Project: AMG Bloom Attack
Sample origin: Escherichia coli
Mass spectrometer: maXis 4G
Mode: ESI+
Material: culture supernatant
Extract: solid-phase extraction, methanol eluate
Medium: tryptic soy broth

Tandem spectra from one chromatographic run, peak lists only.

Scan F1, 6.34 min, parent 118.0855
    76.9332=6
    94.9411=22
    96.9425=3
    104.9381=13
    112.9573=9
    118.0843=100

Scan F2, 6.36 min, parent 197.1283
    98.0014=10
    98.0603=9
    100.0755=9
    118.9158=10
    120.0782=9
    137.0501=6
    140.9477=6
    154.0423=7
    154.0790=6
    155.9851=10
    170.1369=13
    173.9461=9
    173.9735=13
    174.9009=5
    174.9936=11
    191.9522=8
    197.1311=100

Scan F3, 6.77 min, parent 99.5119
    75.9264=9
    88.0041=59
    88.0219=15
    88.9993=15
    92.9489=8
    97.0090=100
    98.0059=21

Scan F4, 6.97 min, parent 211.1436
    86.0771=35
    86.0986=100
    91.9631=38
    110.0947=32
    155.1516=23
    194.1144=35
    195.1124=35

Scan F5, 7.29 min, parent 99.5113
    88.0037=41
    88.0219=7
    97.0080=100

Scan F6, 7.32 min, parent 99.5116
    74.9355=5
    88.0021=70
    88.9987=9
    97.0091=100
    98.0063=38

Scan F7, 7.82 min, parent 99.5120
    88.0074=14
    97.0096=100
    98.0081=24

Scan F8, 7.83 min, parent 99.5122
    88.0063=41
    97.0095=100
    99.5119=48

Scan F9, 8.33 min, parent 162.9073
    81.0565=59
    92.9475=57
    116.9511=92
    116.9688=54
    121.0736=73
    122.0847=46
    123.0565=100
    123.9559=62
    124.0872=70
    132.9688=32
    133.0761=59
    134.0714=68
    135.0529=65
    135.9681=84
    147.0787=70
    148.0826=62
    151.9802=73

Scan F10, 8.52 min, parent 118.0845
    76.9308=10
    94.9431=16
    114.9524=9
    118.0851=100

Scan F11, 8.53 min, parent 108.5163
    93.9538=100
    106.0163=79

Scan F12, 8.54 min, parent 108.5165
    97.0076=100
    108.5199=66

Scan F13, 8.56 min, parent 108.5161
    88.0021=100
    93.0381=35
    97.0107=78
    106.0119=65

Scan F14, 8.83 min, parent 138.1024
    96.0442=8
    97.0742=17
    98.0706=8
    110.0714=6
    110.0962=8
    115.9622=7
    120.0822=9
    121.0648=4
    121.0906=8
    123.0555=8
    138.0993=100

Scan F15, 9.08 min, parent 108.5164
    98.0146=100

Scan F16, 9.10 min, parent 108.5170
    108.0701=100

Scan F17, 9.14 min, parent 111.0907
    78.9970=19
    88.0041=12
    93.0048=8
    97.0091=30
    97.9993=13
    101.9457=8
    106.0141=49
    108.0133=10
    111.0894=100

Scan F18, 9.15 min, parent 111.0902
    84.9986=6
    88.0058=18
    97.0081=42
    98.0081=14
    99.0144=5
    105.8532=3
    106.0143=21
    109.0190=5
    111.0900=100

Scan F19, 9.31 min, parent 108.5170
    97.0125=100

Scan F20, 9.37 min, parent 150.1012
    80.9485=7
    82.9449=12
    109.0692=13
    110.0646=11
    110.0954=20
    124.0881=5
    132.0619=9
    133.0713=4
    134.0716=9
    150.0990=100

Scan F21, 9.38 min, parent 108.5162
    107.9680=32
    108.0766=100

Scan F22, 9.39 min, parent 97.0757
    97.0750=100

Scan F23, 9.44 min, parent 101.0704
    99.0925=5
    101.0704=100

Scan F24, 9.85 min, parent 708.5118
    108.0843=2
    147.1138=3
    157.1069=3
    157.1376=2
    251.0448=15
    252.0609=2
    307.1107=3
    327.0786=18
    328.0788=5
    383.1479=10
    384.1426=2
    439.2013=33
    440.2087=11
    495.2646=69
    496.2650=13
    525.8530=2
    551.3290=19
    552.3217=7
    553.3331=3
    607.3934=21
    608.3857=6
    621.4034=3
    663.2924=3
    663.3453=3
    663.4549=100
    664.4564=41
    664.9848=2
    665.4599=8
    702.3777=2
    705.4825=4
    705.5815=2
    706.1537=27
    706.2266=2
    706.3436=2
    706.4839=41
    706.8196=18

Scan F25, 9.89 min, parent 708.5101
    147.1094=1
    233.0358=1
    251.0500=2
    252.0494=2
    307.1091=1
    327.0784=17
    328.0862=5
    383.1420=12
    384.1478=3
    439.2032=20
    440.2101=4
    441.2112=2
    495.2669=38
    496.2684=12
    497.2735=3
    551.3300=12
    552.3277=4
    553.3195=1
    607.2876=1
    607.3903=29
    608.3931=7
    609.3916=2
    663.4539=100
    664.3597=1
    664.4598=39
    665.3944=2
    665.4613=10
    666.4522=1
    705.8116=1
    705.8783=1
    706.1512=16
    706.4843=16
    706.8168=15
    708.5082=11

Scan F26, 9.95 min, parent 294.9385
    90.9760=100
    97.1019=9
    107.0583=8
    150.0565=6
    157.0648=9
    158.9646=50
    160.9689=6
    161.1059=5
    172.0889=9
    184.8668=7
    193.0517=6
    200.0866=7
    212.1104=9
    214.1101=4
    226.9207=5
    226.9508=14
    226.9796=8
    227.9546=5
    269.0601=6
    280.1068=6
    293.1331=8

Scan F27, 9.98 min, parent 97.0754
    97.0750=100
    97.1009=10
    97.1205=7

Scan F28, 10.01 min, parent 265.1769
    83.0612=18
    84.0433=2
    101.0697=2
    107.0593=9
    121.0765=2
    124.0871=32
    125.0838=6
    128.9554=2
    132.8369=2
    142.0767=2
    142.0972=5
    148.0568=2
    148.0866=71
    149.0750=6
    150.1525=1
    164.1139=2
    165.1135=81
    165.8211=2
    166.0979=21
    166.1134=14
    167.0839=1
    171.0741=4
    181.9283=2
    202.1097=2
    205.0969=1
    206.0870=3
    206.1399=100
    207.0891=1
    207.1237=98
    208.1033=5
    208.1263=11
    222.9821=2
    252.0979=2
    265.1788=6

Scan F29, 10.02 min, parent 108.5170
    78.0065=14
    80.9482=11
    81.0314=10
    86.0072=9
    87.0031=34
    88.0004=16
    95.0110=11
    96.0058=27
    97.0090=100
    98.0034=13
    101.0082=8
    105.9948=9
    106.0165=36
    107.0098=36

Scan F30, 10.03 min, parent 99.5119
    74.9421=4
    78.9996=4
    87.0047=3
    88.0039=32
    89.0030=5
    89.9840=1
    90.9459=1
    96.0074=2
    97.0098=100
    97.0571=2
    97.1055=4
    98.0085=15

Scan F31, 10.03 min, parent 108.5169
    74.9385=2
    77.9994=2
    86.0043=4
    87.0031=100
    87.0258=2
    88.0029=9
    89.0005=2
    90.9472=5
    96.0088=61
    96.1082=1
    97.0097=22
    98.0127=12
    99.0069=2
    99.9491=2
    105.0155=12
    105.9709=2
    106.0131=21
    106.0349=2

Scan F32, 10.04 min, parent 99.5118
    78.9973=5
    87.0034=14
    88.0037=33
    89.0000=5
    93.0017=2
    96.0069=8
    97.0091=100
    98.0071=19

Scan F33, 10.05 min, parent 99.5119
    74.9360=6
    78.0016=4
    78.9973=3
    87.0036=32
    88.0033=34
    89.0004=4
    90.9455=3
    90.9812=3
    92.9511=4
    96.0069=36
    97.0093=100
    98.0073=38

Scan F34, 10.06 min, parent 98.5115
    74.9364=3
    77.9971=2
    86.0056=6
    86.9394=1
    87.0041=86
    88.0027=4
    88.9529=2
    88.9984=2
    92.9480=2
    95.0101=6
    96.0089=100
    96.0305=2
    96.8949=2
    97.0082=28

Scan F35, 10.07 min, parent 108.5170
    77.0085=1
    77.9981=2
    86.0055=14
    87.0033=100
    88.0053=4
    88.9529=1
    90.9023=2
    90.9469=3
    95.0091=9
    95.0293=2
    95.0911=2
    96.0087=91
    97.0093=9
    98.0111=5
    99.9488=2
    100.9431=2
    105.0147=6
    106.0100=3
    106.0347=2
    106.9634=1

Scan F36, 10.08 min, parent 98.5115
    77.9988=7
    78.9993=1
    83.9964=2
    86.9817=1
    87.0039=89
    88.0037=6
    88.8860=1
    90.9466=6
    95.0111=3
    96.0085=100
    96.0360=1
    96.1020=1
    97.0101=15

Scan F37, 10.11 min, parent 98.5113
    77.9987=7
    82.9954=1
    86.0064=5
    87.0041=100
    88.0032=6
    88.0252=1
    88.9276=1
    89.0063=1
    90.9465=4
    95.0106=5
    95.9428=1
    96.0085=96
    97.0084=9

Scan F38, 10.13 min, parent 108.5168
    77.9973=5
    86.0055=12
    87.0033=91
    90.9462=2
    94.0143=1
    95.0097=5
    96.0081=100
    96.0810=1
    97.0106=2
    97.0258=2
    99.0131=3
    99.9439=2
    105.0140=12

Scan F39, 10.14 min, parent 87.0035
    77.0022=35
    87.0028=100

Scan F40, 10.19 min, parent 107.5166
    81.9956=7
    86.0071=71
    87.0030=38
    88.9309=7
    90.9472=5
    95.0107=100
    96.0095=18
    97.0096=7
    97.0273=7
    98.0180=10
    100.0193=8
    104.0157=7
    105.0131=25
